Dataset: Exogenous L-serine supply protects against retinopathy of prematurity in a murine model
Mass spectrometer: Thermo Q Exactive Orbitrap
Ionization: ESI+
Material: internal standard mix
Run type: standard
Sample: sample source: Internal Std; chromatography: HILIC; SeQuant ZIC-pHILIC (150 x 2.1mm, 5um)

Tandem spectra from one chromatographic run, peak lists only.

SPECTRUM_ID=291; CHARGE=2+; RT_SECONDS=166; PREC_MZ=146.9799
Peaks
64.9279 [1000]
123.9646 [625]
69.0342 [366]
88.4698 [338]
63.5314 [317]
78.3668 [305]
61.2293 [298]
115.5548 [285]
61.6265 [279]
84.7571 [258]
59.0514 [249]
62.2701 [240]
86.3767 [228]
134.0173 [204]

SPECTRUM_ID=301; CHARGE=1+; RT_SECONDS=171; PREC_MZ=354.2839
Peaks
302.9363 [1000]
59.0502 [759]
81.1162 [668]
209.0515 [602]
333.3234 [545]
264.7254 [519]
59.9343 [491]
103.0756 [490]

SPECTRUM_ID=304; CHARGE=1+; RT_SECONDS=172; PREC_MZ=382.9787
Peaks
382.9791 [1000]
128.0530 [625]
69.9021 [344]
241.9725 [281]
69.0705 [244]
353.8817 [237]
352.7448 [233]
192.1953 [193]

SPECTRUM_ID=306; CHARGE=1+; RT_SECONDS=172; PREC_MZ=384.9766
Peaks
211.1432 [1000]
211.1180 [705]
384.9757 [482]
128.0531 [246]
59.0511 [202]
60.9676 [189]
69.0704 [189]
134.0145 [183]
69.9059 [181]
69.9023 [172]
180.1544 [172]
82.9984 [151]

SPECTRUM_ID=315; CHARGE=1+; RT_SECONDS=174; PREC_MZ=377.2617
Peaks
377.2631 [1000]
84.8686 [311]
57.0706 [205]
67.0540 [178]
163.8553 [146]

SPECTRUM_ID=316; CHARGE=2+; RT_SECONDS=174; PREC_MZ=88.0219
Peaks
88.0220 [1000]
72.9987 [557]
56.0501 [142]
71.9909 [58]
61.0113 [42]
61.2315 [11]
62.2720 [10]
61.2281 [10]
78.3673 [9]
84.7564 [8]
100.6572 [8]
59.9672 [8]
69.9023 [7]
64.0914 [7]

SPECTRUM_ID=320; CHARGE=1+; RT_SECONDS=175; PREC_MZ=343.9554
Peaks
128.0532 [1000]
343.9515 [809]
88.0222 [585]
69.0705 [331]
69.9018 [282]
134.0167 [232]
64.0920 [230]
65.0884 [219]
211.0395 [217]
300.2676 [188]
71.8848 [181]

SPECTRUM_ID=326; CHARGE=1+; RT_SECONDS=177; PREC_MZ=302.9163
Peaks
88.0220 [1000]
201.9413 [95]
72.9986 [92]
56.0501 [37]
71.9908 [21]
226.9723 [20]
69.9024 [14]
95.9302 [12]
93.8992 [11]
62.9782 [10]
224.9578 [10]
87.9440 [10]

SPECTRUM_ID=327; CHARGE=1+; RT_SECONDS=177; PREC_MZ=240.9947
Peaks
88.0222 [1000]
119.9940 [287]
72.9988 [114]
69.9039 [99]
134.0176 [94]
117.9192 [90]
195.8433 [83]
121.9606 [76]
53.9319 [73]

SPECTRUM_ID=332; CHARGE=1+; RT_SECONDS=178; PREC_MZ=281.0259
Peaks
128.0525 [1000]
69.9033 [464]
160.0251 [442]
64.9464 [425]
64.0919 [369]
61.8932 [358]
60.9662 [342]
134.0095 [328]
93.9211 [302]

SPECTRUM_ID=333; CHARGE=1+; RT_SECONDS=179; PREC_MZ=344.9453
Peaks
344.9465 [1000]
88.0220 [765]
214.0257 [536]
128.0528 [417]
69.9034 [173]
69.0706 [164]
133.0086 [161]
70.9415 [143]
202.0899 [129]

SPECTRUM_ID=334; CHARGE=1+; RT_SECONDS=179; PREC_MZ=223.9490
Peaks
200.9334 [1000]
88.0220 [702]
223.9496 [113]
215.8986 [41]
215.8745 [40]
69.9013 [36]
134.0152 [35]
72.9986 [34]
214.9485 [29]
64.0911 [26]
182.9226 [25]
62.9775 [23]
56.9877 [21]
91.8915 [20]

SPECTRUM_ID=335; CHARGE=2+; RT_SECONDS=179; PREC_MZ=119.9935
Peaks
76.0222 [1000]
119.9938 [938]
88.0221 [497]
63.3930 [53]
56.0502 [53]
88.4679 [52]
60.9988 [42]
84.7563 [42]
134.0072 [36]
58.0668 [36]
62.7031 [35]
69.9017 [35]
61.4947 [34]
62.1632 [33]

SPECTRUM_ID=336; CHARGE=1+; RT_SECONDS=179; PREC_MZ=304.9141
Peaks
88.0221 [1000]
304.9150 [583]
72.9987 [105]
203.9395 [76]
90.0179 [65]
212.2542 [58]
56.0501 [29]
201.9409 [20]
57.9445 [18]
134.0148 [17]
62.0948 [16]
69.9001 [15]
69.9038 [14]
53.9723 [13]

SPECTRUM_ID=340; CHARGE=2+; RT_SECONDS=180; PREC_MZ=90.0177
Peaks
90.0179 [1000]
74.9945 [504]
56.0501 [156]
73.9866 [44]
78.3675 [39]
88.4693 [35]
63.0072 [35]
84.7577 [34]
60.8375 [32]
61.6273 [31]
57.0462 [30]
62.1480 [30]
69.9016 [29]
64.5165 [29]

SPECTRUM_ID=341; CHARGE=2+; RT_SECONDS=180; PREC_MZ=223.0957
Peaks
214.9677 [1000]
62.2699 [530]
225.0418 [482]
84.7557 [478]
78.3684 [476]
214.9433 [458]
134.0159 [362]
100.6606 [349]
88.3979 [318]
64.0903 [317]
79.5336 [313]
61.2312 [305]
128.9213 [305]
62.7040 [304]

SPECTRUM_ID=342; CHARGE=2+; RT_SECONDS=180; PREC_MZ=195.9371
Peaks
119.9938 [1000]
88.0223 [322]
214.9271 [275]
76.0222 [152]
151.9654 [135]
78.3692 [133]
60.7072 [126]
84.7580 [105]
63.3928 [102]
61.6260 [97]
69.9024 [96]
88.4727 [91]
62.2717 [89]
65.1616 [81]

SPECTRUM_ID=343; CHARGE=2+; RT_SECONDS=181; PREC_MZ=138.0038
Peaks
88.0221 [1000]
134.0161 [185]
60.3185 [180]
88.4717 [166]
63.6710 [162]
62.7153 [145]
64.9453 [145]
69.9029 [143]
63.2536 [139]
78.3690 [138]
100.6609 [136]
59.4261 [135]
54.5832 [135]
84.7554 [134]

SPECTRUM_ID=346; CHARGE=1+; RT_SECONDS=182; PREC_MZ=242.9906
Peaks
88.0221 [1000]
134.0149 [889]
67.0910 [783]
149.1901 [587]

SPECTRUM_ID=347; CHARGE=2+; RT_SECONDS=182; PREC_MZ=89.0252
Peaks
89.0258 [1000]
74.0020 [426]
72.9985 [205]
57.0535 [103]
62.7040 [99]
62.1614 [96]
73.9981 [94]
84.7583 [92]
67.4618 [87]
63.3941 [85]
61.8924 [83]
60.0613 [80]
60.9686 [79]
50.6675 [75]

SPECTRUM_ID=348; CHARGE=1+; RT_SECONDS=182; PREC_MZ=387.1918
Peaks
211.1966 [1000]
211.1723 [441]
331.1287 [271]
68.0758 [198]
62.9766 [178]
57.9454 [177]
387.1927 [171]
366.8242 [167]
69.9030 [163]
82.9651 [157]
202.8041 [150]

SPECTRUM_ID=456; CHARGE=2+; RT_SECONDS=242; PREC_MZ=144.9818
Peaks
121.9664 [1000]
62.9297 [958]
60.4475 [156]
62.2698 [140]
62.7373 [128]
61.6275 [125]
115.5516 [123]
64.8029 [118]
85.0699 [118]
62.9769 [113]
57.0462 [109]
78.3656 [107]
61.2310 [106]
78.3347 [106]

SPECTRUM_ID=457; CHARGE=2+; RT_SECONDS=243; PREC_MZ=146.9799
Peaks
123.9650 [1000]
64.9280 [943]
69.0342 [579]
84.7557 [369]
62.2697 [344]
78.3642 [334]
100.6584 [328]
63.5308 [300]
62.7363 [290]
87.2676 [272]
78.3685 [253]
89.6231 [248]
88.4701 [243]
100.2014 [229]

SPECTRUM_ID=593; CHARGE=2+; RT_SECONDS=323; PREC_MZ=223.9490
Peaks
200.9335 [1000]
88.0221 [831]
212.3143 [192]
223.9496 [133]
72.9987 [62]
62.2689 [53]
78.3657 [46]
123.9822 [44]
60.9681 [43]
88.4690 [41]
69.8994 [37]
60.8374 [36]
62.8403 [34]
182.9220 [33]

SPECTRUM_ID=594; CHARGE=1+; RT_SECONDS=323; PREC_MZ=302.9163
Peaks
88.0220 [1000]
201.9412 [78]
72.9987 [77]
69.9016 [75]
61.8944 [70]
59.0519 [60]
60.0630 [59]
81.1149 [57]
61.0763 [57]
54.0337 [45]

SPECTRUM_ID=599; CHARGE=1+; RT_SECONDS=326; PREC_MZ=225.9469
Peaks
202.9313 [1000]
88.0220 [719]
213.9510 [144]
225.9477 [109]
213.9757 [81]
90.0179 [65]
72.9987 [64]
134.0143 [63]
65.0898 [60]
69.9030 [59]
64.0915 [55]
59.9330 [45]
123.9649 [39]

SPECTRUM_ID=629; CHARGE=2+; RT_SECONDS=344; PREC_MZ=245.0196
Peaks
119.9938 [1000]
88.0221 [327]
213.4498 [239]
61.6270 [84]
88.4674 [82]
60.7071 [79]
84.7561 [78]
76.0222 [72]
78.3644 [72]
70.4527 [65]
115.5509 [56]
108.0768 [55]
65.9650 [54]
60.3186 [53]

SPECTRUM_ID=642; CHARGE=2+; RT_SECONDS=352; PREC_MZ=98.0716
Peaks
78.3664 [1000]
69.8994 [735]
84.7552 [734]
52.1207 [686]
60.4483 [638]
61.2291 [633]
62.7140 [628]
66.3366 [585]
56.2847 [579]
84.7503 [563]
60.5780 [558]
66.2594 [543]
59.3653 [536]
66.4087 [521]

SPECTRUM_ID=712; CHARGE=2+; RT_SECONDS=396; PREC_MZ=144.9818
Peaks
62.9297 [1000]
121.9664 [977]
61.6257 [158]
78.3655 [148]
58.3096 [147]
88.4675 [142]
62.2645 [131]
134.0087 [114]
69.8998 [109]
62.1618 [105]
65.9637 [103]
66.3352 [103]
65.0902 [102]
90.1964 [94]

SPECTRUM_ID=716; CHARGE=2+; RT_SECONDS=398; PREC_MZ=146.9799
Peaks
64.9278 [1000]
123.9643 [745]
69.0341 [715]
78.3661 [328]
84.7515 [304]
62.2652 [287]
62.9781 [278]
63.2543 [262]
157.2765 [261]
135.1452 [242]
78.3357 [233]
134.0103 [229]
56.5182 [226]
61.5601 [226]

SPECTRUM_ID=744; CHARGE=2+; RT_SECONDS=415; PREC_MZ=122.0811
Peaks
56.0503 [1000]
69.9019 [714]
58.9271 [674]
57.0341 [641]
78.3661 [640]
63.3925 [620]
64.5159 [597]
88.3985 [593]
57.7030 [574]
61.4275 [544]
60.7068 [527]
90.4890 [523]
62.7382 [523]
60.4477 [493]

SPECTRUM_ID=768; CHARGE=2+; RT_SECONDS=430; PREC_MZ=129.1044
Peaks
129.1047 [1000]
111.0815 [626]
101.0697 [118]
98.0779 [114]
100.0938 [89]
62.5686 [67]
88.4697 [56]
78.3674 [56]
100.6586 [54]
69.9017 [54]
57.0526 [48]
62.2662 [40]
124.8785 [38]
63.8124 [37]

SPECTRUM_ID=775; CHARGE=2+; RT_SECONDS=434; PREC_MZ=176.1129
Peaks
129.1047 [1000]
111.0813 [209]
176.1134 [48]
85.0748 [39]
140.0793 [30]
100.0937 [28]
98.0781 [22]
101.0697 [22]
114.0728 [17]
158.0897 [16]
78.3343 [13]
88.4656 [11]
61.4947 [11]
78.3645 [10]

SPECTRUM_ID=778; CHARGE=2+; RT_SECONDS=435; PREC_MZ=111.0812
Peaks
111.0812 [1000]
101.0697 [471]
88.4679 [203]
57.0528 [175]
62.5688 [170]
100.6541 [170]
55.0373 [168]
97.4937 [151]
67.1592 [146]
84.7512 [144]
89.7857 [143]
62.7139 [137]
66.5581 [136]
59.9341 [136]

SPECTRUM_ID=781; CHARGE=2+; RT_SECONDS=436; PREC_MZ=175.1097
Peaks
128.1011 [1000]
110.0779 [191]
62.2976 [131]
88.4675 [120]
129.1044 [112]
61.4947 [109]
69.9001 [100]
62.2637 [97]
100.6534 [90]
115.5497 [89]
78.3680 [86]
81.1157 [79]
62.2669 [78]
60.3191 [77]

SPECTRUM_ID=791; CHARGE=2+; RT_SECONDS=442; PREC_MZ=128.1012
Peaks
128.1013 [1000]
110.0783 [793]
115.5498 [214]
61.7597 [199]
84.7515 [182]
97.0746 [158]
62.2672 [151]
62.8425 [146]
62.7368 [144]
78.3663 [139]
62.2954 [139]
62.2985 [137]
100.6555 [136]
60.4472 [133]

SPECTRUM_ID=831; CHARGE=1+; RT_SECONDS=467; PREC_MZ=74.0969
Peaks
74.0970 [1000]
69.9019 [87]
62.2651 [86]
64.0931 [72]
62.7046 [69]
62.4336 [64]
57.2826 [63]
63.9521 [63]
62.1620 [59]
64.0899 [59]
63.6541 [57]
59.8700 [57]
56.4014 [57]
61.4940 [56]

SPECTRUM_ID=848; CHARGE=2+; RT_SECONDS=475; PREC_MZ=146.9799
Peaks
123.9639 [1000]
64.9278 [951]
69.0340 [926]
78.3669 [411]
60.7061 [400]
64.2330 [342]
62.2655 [316]
84.7493 [290]
62.1417 [275]
69.3288 [264]
59.1755 [260]
58.5553 [258]
63.6706 [250]
134.0147 [248]

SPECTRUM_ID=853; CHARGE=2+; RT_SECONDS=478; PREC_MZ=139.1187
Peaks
92.1107 [1000]
61.2303 [119]
62.2647 [118]
84.7506 [106]
63.1160 [104]
69.9026 [103]
88.4681 [96]
62.1419 [94]
134.0161 [90]
100.6578 [88]
78.3357 [86]
91.2068 [83]
156.3440 [81]
58.3097 [79]

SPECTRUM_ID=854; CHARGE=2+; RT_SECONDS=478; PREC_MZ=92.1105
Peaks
92.1105 [1000]
78.3658 [736]
84.7487 [652]
56.0130 [634]
62.7365 [589]
88.4704 [454]
62.2634 [428]
59.9339 [414]
61.6257 [411]
69.8988 [406]
60.7067 [392]
60.8367 [379]
100.6563 [375]
65.5265 [351]

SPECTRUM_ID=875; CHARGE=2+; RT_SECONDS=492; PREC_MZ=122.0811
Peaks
56.0503 [1000]
84.7509 [731]
134.0110 [724]
62.2628 [692]
59.4280 [664]
57.0343 [645]
60.8369 [644]
62.2660 [618]
62.7355 [580]
64.3750 [523]
62.4324 [508]
64.8032 [476]
91.6851 [464]
100.6588 [464]

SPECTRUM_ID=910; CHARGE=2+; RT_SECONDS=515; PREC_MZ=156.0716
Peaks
60.0573 [1000]
63.0180 [727]
109.0636 [516]
138.0486 [303]
107.0657 [134]
91.0400 [72]
156.0723 [72]
77.0279 [69]
78.3678 [44]
78.0677 [43]
69.9014 [28]
84.7474 [28]
58.4336 [26]
63.2548 [26]

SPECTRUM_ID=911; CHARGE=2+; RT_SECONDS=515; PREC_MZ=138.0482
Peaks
63.0180 [1000]
91.0403 [854]
61.0025 [208]
138.0486 [204]
78.3664 [127]
89.0424 [115]
62.1625 [110]
60.3180 [102]
88.4709 [95]
84.7500 [88]
62.1422 [88]
60.9681 [85]
90.7283 [81]
75.0131 [81]

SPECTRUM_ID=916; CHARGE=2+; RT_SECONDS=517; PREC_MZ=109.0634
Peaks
63.0180 [1000]
60.0573 [431]
60.4467 [57]
62.2634 [55]
88.4680 [54]
64.8022 [54]
84.7491 [50]
59.4266 [47]
63.1166 [41]
61.2304 [40]
63.1853 [40]
62.7366 [39]
78.3625 [39]
63.4619 [39]

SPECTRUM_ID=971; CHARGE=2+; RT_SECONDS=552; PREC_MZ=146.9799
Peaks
64.9278 [1000]
123.9645 [704]
69.0340 [437]
78.3664 [418]
60.8374 [301]
134.0106 [300]
69.8998 [273]
84.7464 [262]
165.0199 [259]
61.7592 [231]
60.4473 [227]
61.1667 [224]
59.6792 [212]
62.2612 [207]

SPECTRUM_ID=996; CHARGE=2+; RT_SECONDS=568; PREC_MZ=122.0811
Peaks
56.0502 [1000]
84.7470 [727]
63.2542 [579]
69.9023 [573]
88.4695 [560]
78.3710 [543]
115.5491 [524]
78.3655 [521]
134.0136 [510]
69.8759 [500]
84.7420 [492]
63.5305 [471]
78.3377 [462]
104.0711 [460]

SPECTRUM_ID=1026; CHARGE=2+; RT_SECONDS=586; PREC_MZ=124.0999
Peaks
77.0919 [1000]
59.0683 [354]
84.7422 [46]
60.7070 [39]
69.8988 [36]
62.7349 [34]
67.6151 [33]
115.5524 [33]
100.6596 [33]
88.4652 [31]
95.1583 [31]
88.8561 [30]
66.1130 [29]
64.6586 [29]

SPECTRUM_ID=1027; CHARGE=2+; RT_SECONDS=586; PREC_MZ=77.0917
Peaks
59.0683 [1000]
77.0918 [418]
61.0651 [302]
60.0572 [46]
57.0527 [34]
62.5695 [10]

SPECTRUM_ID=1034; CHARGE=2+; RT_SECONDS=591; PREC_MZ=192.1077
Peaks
145.0995 [1000]
98.0781 [603]
174.0847 [535]
130.0676 [402]
127.0759 [278]
101.0697 [223]
156.0741 [166]
214.6110 [101]
88.4686 [49]
192.1074 [47]
214.5869 [46]
114.0731 [43]
63.8110 [40]
78.3639 [39]

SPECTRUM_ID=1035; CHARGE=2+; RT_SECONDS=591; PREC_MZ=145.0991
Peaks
98.0783 [1000]
62.9299 [463]
121.9663 [436]
145.0992 [266]
62.2612 [185]
127.0763 [161]
84.7460 [160]
62.1385 [155]
69.9011 [151]
115.5510 [146]
78.3356 [132]
64.5170 [127]
68.6986 [111]
157.2785 [110]

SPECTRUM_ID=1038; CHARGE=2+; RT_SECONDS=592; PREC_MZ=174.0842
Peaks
130.0675 [1000]
101.0696 [755]
127.0762 [357]
98.0780 [261]
156.0742 [170]
84.7427 [99]
69.9014 [91]
134.0081 [82]
62.2597 [81]
157.2743 [79]
57.0527 [78]
61.4927 [78]
63.5316 [76]
78.3674 [75]

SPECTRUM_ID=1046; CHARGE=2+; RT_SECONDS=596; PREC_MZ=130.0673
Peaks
101.0696 [1000]
84.7439 [254]
78.3663 [226]
130.0676 [214]
134.0145 [187]
62.2975 [179]
60.9675 [169]
69.9023 [166]
78.3371 [164]
61.2298 [145]
61.4938 [142]
60.8372 [140]
59.6793 [132]
72.2742 [130]

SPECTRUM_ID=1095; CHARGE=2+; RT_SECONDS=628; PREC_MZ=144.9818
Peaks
62.9297 [1000]
121.9664 [903]
78.3658 [174]
61.7602 [143]
84.7479 [111]
62.2611 [108]
100.6560 [107]
62.7362 [105]
61.8946 [95]
91.6877 [91]
67.6153 [88]
69.8986 [85]
149.5954 [84]
58.8031 [83]

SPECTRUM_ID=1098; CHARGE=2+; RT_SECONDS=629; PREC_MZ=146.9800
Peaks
64.9280 [1000]
123.9644 [742]
69.0342 [512]
78.3678 [317]
62.2612 [312]
60.4477 [295]
84.7428 [279]
61.8934 [275]
61.0978 [251]
63.8113 [251]
100.6581 [246]
134.0088 [234]
69.9022 [222]
88.4696 [211]

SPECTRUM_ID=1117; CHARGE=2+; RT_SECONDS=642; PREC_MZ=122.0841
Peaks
75.0762 [1000]
122.0845 [80]

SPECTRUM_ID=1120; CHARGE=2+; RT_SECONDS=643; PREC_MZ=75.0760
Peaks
75.0761 [1000]
73.0606 [19]
61.2299 [5]

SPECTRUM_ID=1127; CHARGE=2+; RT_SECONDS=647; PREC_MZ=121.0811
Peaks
74.0727 [1000]
74.0790 [214]
75.0761 [110]
121.0811 [94]
61.3619 [56]
84.7435 [48]
78.3671 [46]
62.2597 [45]
68.0751 [40]
88.4644 [39]
64.0915 [37]
63.3923 [35]
88.4696 [33]
67.7686 [32]

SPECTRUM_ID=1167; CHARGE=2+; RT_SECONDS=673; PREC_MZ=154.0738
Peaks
89.0553 [1000]
107.0658 [252]
136.0639 [211]
60.0571 [188]
61.8946 [57]
154.0742 [51]
88.4650 [49]
69.8992 [46]
157.2743 [44]
62.2608 [43]
100.6556 [41]
58.0667 [40]
97.5003 [38]
115.4938 [37]

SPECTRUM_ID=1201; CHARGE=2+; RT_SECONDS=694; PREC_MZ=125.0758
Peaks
60.0573 [1000]
78.0678 [734]
107.0655 [150]
88.4680 [129]
62.2588 [114]
134.0077 [113]
78.3657 [113]
62.8411 [112]
60.9664 [105]
62.2988 [100]
56.7517 [99]
60.4469 [96]
60.3191 [88]
78.3614 [87]

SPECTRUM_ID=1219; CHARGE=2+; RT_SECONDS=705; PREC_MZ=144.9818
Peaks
62.9297 [1000]
121.9663 [946]
78.3662 [173]
88.4656 [160]
69.8988 [159]
62.5665 [146]
62.5694 [122]
84.7417 [121]
64.5837 [121]
62.2617 [121]
64.0924 [118]
63.8095 [117]
61.1648 [99]
68.9560 [94]

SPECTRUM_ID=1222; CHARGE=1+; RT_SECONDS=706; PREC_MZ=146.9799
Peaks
123.9645 [1000]
64.9279 [930]
69.0341 [566]
69.9022 [318]
59.0518 [233]
134.0110 [224]
78.0632 [202]

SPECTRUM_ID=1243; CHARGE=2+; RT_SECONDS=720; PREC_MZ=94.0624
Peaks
61.2290 [1000]
69.8750 [874]
84.7437 [716]
61.1001 [702]
88.4682 [677]
63.9514 [640]
69.9006 [629]
64.0914 [612]
53.9178 [591]
100.6544 [580]
67.3107 [574]
84.6418 [558]
87.2677 [514]

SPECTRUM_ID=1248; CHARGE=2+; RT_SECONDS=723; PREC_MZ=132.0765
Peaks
90.0553 [1000]
132.0764 [601]
87.2674 [316]
78.3673 [305]
62.2590 [270]
84.7392 [234]
88.4663 [211]
64.8031 [207]
61.4958 [193]
69.9002 [190]
84.2143 [189]
63.1171 [184]
62.2982 [183]
81.1161 [183]

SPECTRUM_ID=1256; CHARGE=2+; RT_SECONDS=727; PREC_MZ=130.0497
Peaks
84.0450 [1000]
130.0496 [152]
56.0503 [82]
84.7397 [81]
88.4692 [75]
63.5323 [65]
78.3672 [61]
61.2291 [59]
57.5823 [59]
85.0288 [58]
100.6578 [57]
78.3350 [56]
62.2574 [53]
90.0200 [45]

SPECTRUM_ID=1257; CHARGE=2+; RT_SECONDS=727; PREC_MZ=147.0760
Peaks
64.9280 [1000]
84.0449 [846]
123.9650 [575]
69.0340 [518]
84.7409 [420]
60.4472 [359]
63.1153 [338]
62.2572 [333]
60.1890 [300]
78.3656 [299]
86.1595 [291]
130.0502 [278]
78.3608 [277]
78.3327 [276]

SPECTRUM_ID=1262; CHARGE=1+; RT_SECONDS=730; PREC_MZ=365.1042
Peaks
69.9005 [1000]
61.8941 [991]
365.1043 [919]
69.9259 [747]
60.0620 [732]
60.9663 [706]
60.9932 [661]
353.8571 [659]
322.3203 [647]
312.6721 [613]
153.8484 [579]
57.9445 [574]

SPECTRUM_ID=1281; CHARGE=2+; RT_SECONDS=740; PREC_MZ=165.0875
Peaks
118.0793 [1000]
165.0881 [270]
89.0686 [181]
84.7449 [99]
60.0574 [87]
78.3641 [86]
102.0717 [77]
100.6546 [75]
69.8971 [73]
62.2592 [70]
88.4631 [68]
134.0063 [68]
100.0561 [67]
64.2333 [66]

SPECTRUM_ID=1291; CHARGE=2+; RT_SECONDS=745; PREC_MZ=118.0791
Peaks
118.0793 [1000]
89.0684 [902]
100.0559 [521]
60.0572 [417]
84.7420 [169]
62.2592 [158]
78.3642 [148]
88.4679 [135]
58.0661 [120]
62.7361 [120]
62.1615 [116]
69.9014 [116]
60.3193 [113]
57.8255 [99]

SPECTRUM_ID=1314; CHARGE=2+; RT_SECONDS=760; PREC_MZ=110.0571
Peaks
63.0488 [1000]
83.0609 [179]
92.0471 [80]
93.0453 [78]
56.0502 [70]
60.4471 [70]
78.3657 [70]
84.7400 [64]
63.1165 [55]
60.5770 [52]
58.3106 [52]
61.6273 [52]
100.6559 [47]
82.1305 [47]

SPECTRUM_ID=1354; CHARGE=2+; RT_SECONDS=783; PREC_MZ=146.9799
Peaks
123.9646 [1000]
69.0341 [949]
64.9280 [792]
78.3654 [540]
84.7400 [498]
62.2569 [448]
62.1627 [399]
69.8981 [356]
115.5489 [347]
100.6541 [346]
140.8969 [312]
61.4945 [294]
61.2310 [291]
69.9252 [285]

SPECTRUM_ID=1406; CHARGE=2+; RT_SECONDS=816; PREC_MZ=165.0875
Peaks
118.0795 [1000]
165.0883 [208]
89.0683 [167]
62.2572 [109]
88.4659 [105]
78.3661 [103]
69.8986 [92]
100.0564 [91]
84.7401 [88]
62.4336 [82]
62.2973 [74]
78.3616 [72]
93.8972 [66]
64.0909 [66]

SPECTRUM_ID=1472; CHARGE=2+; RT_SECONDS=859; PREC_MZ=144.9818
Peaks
62.9297 [1000]
121.9662 [875]
78.3656 [265]
84.7383 [234]
88.4001 [213]
69.8988 [203]
90.4924 [189]
62.2570 [182]
115.5484 [149]
60.7072 [140]
95.1617 [135]
62.1342 [129]
64.2339 [127]
100.6541 [124]

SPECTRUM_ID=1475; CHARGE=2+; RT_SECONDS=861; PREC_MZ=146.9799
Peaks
123.9648 [1000]
64.9278 [837]
69.0340 [756]
78.3630 [382]
84.7358 [356]
88.4665 [349]
115.5447 [326]
64.0903 [317]
69.9005 [286]
58.6793 [272]
134.0077 [266]
62.5689 [253]
62.8415 [239]
99.2212 [226]

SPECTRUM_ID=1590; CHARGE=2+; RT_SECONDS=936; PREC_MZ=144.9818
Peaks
121.9664 [1000]
62.9296 [990]
84.7339 [278]
78.3622 [213]
62.2529 [211]
69.8986 [200]
61.4931 [190]
63.1148 [152]
87.2696 [137]
78.3940 [130]
65.5259 [129]
123.4907 [129]
100.6529 [129]
59.4275 [117]

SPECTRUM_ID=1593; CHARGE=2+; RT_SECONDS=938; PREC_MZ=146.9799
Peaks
64.9278 [1000]
123.9644 [828]
69.0340 [766]
78.3646 [480]
61.2299 [410]
165.0219 [365]
84.7327 [340]
63.9522 [331]
62.7049 [329]
88.4676 [310]
53.8413 [274]
60.1905 [266]
120.1135 [256]
69.8987 [255]

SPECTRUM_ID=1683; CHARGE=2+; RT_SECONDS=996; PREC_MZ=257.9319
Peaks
213.1412 [1000]
78.3633 [360]
84.7300 [309]
134.0035 [255]
60.4481 [253]
62.2514 [233]
56.9880 [211]
62.1615 [206]
69.0116 [205]
88.4637 [198]
69.8990 [194]
61.8931 [183]
67.9197 [177]
60.5780 [174]

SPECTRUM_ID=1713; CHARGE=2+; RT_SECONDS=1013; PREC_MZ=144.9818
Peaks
62.9297 [1000]
121.9663 [881]
78.3641 [241]
63.5307 [190]
69.8979 [180]
88.4670 [169]
61.4941 [166]
60.4467 [164]
62.8416 [134]
157.2714 [130]
87.2696 [130]
64.2343 [128]
64.3741 [127]
115.5435 [124]

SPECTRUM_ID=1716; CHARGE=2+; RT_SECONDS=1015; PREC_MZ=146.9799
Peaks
123.9643 [1000]
69.0342 [837]
64.9280 [679]
62.2505 [453]
88.4653 [446]
134.0023 [440]
62.0284 [349]
62.1300 [342]
84.7290 [335]
62.7123 [334]
64.0911 [305]
89.0886 [302]
115.5443 [299]
56.5766 [296]

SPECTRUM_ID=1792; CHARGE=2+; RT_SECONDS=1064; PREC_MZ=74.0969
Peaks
74.0970 [1000]
78.3651 [84]
84.7295 [72]
63.1155 [68]
59.4265 [59]
60.4484 [58]
69.9004 [56]
62.2500 [52]
88.4661 [48]
60.5111 [43]
66.4088 [42]
57.0455 [42]
61.7603 [42]
79.5331 [41]

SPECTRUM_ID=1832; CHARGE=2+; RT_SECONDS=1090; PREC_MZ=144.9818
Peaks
62.9298 [1000]
121.9664 [750]
78.3638 [182]
61.2313 [169]
64.0918 [168]
84.7280 [168]
69.8981 [153]
63.1159 [138]
63.8101 [133]
62.7043 [132]
66.8571 [131]
90.7298 [127]
62.2508 [124]
101.8623 [120]

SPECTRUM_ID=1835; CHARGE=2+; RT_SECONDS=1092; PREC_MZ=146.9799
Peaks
64.9281 [1000]
123.9648 [892]
69.0343 [623]
84.7285 [421]
78.3614 [418]
62.2499 [416]
62.5676 [373]
61.4946 [367]
69.8981 [298]
157.2719 [283]
70.2901 [281]
62.7325 [280]
88.4655 [280]
58.4327 [272]

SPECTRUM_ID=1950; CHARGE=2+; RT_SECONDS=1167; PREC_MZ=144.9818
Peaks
62.9297 [1000]
121.9662 [861]
78.3619 [215]
62.2475 [167]
84.7269 [159]
115.5433 [144]
85.9380 [134]
93.1510 [134]
62.5663 [128]
63.2537 [127]
100.6543 [126]
59.3023 [125]
61.6270 [119]
63.6716 [117]

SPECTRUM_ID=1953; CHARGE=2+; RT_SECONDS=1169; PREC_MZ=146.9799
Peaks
64.9279 [1000]
123.9644 [836]
69.0343 [671]
62.2470 [631]
78.3631 [580]
63.3917 [496]
69.8992 [440]
62.1611 [422]
100.6538 [418]
84.7255 [398]
59.1762 [387]
91.9282 [385]
62.7116 [339]
134.0065 [324]

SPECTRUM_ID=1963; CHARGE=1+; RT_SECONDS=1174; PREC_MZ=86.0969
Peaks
86.0970 [1000]
69.0707 [117]
62.2475 [55]
78.3614 [38]
69.8989 [30]
62.7337 [30]
50.2110 [25]
63.5317 [24]
70.4649 [23]
61.2292 [23]
60.7063 [23]
67.7372 [23]

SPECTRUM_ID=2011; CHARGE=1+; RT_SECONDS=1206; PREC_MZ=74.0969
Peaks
74.0971 [1000]
69.9009 [53]
59.9338 [52]
62.2473 [51]
62.5686 [50]
60.7072 [49]
67.1599 [46]
55.1421 [45]
62.1242 [40]
61.8946 [40]
58.9279 [38]
61.4955 [37]
60.0637 [36]
63.8097 [35]

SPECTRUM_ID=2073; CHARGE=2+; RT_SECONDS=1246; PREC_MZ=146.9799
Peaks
64.9279 [1000]
123.9643 [942]
69.0341 [541]
84.7216 [478]
60.4476 [424]
63.1154 [414]
69.8984 [390]
88.4627 [365]
62.7334 [363]
61.2302 [357]
59.4270 [338]
77.4329 [309]
115.5454 [309]
78.3649 [304]

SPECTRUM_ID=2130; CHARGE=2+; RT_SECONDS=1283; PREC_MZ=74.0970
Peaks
74.0971 [1000]
78.3648 [53]
78.3605 [45]
87.5399 [39]
84.7191 [38]
69.8990 [38]
62.2435 [37]
65.5254 [36]
91.9287 [34]
60.0611 [33]
62.7588 [29]
68.9355 [27]

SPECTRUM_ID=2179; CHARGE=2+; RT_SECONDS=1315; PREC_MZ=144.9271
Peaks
121.9663 [1000]
62.9297 [966]
62.2442 [307]
62.5689 [273]
84.7240 [242]
69.8733 [189]
63.6720 [185]
78.3645 [183]
115.5482 [182]
61.4939 [182]
144.9265 [182]
134.0083 [174]
60.1893 [167]
62.1200 [162]

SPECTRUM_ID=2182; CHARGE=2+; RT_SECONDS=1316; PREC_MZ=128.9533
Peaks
128.9534 [1000]
62.9824 [501]
62.2445 [278]
78.3626 [219]
62.7054 [199]
61.4938 [191]
84.7214 [180]
88.4648 [174]
69.8970 [173]
62.4343 [171]
115.5474 [157]
62.4312 [153]
69.9006 [148]
59.8077 [146]

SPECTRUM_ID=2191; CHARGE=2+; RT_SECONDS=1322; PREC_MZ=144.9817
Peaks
121.9665 [1000]
62.9297 [971]
78.3628 [316]
62.2448 [254]
73.0951 [187]
84.7239 [184]
88.4663 [184]
58.4316 [179]
64.5171 [174]
61.4928 [174]
115.5453 [166]
69.3270 [165]
78.3945 [164]
58.4346 [160]

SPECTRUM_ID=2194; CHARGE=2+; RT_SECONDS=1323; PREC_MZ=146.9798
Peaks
64.9279 [1000]
123.9644 [719]
84.7229 [512]
78.3639 [458]
88.4633 [438]
69.8969 [430]
64.5173 [419]
61.4940 [403]
88.4002 [364]
100.6540 [322]
58.8039 [322]
108.0748 [316]
157.2651 [306]
57.5834 [306]
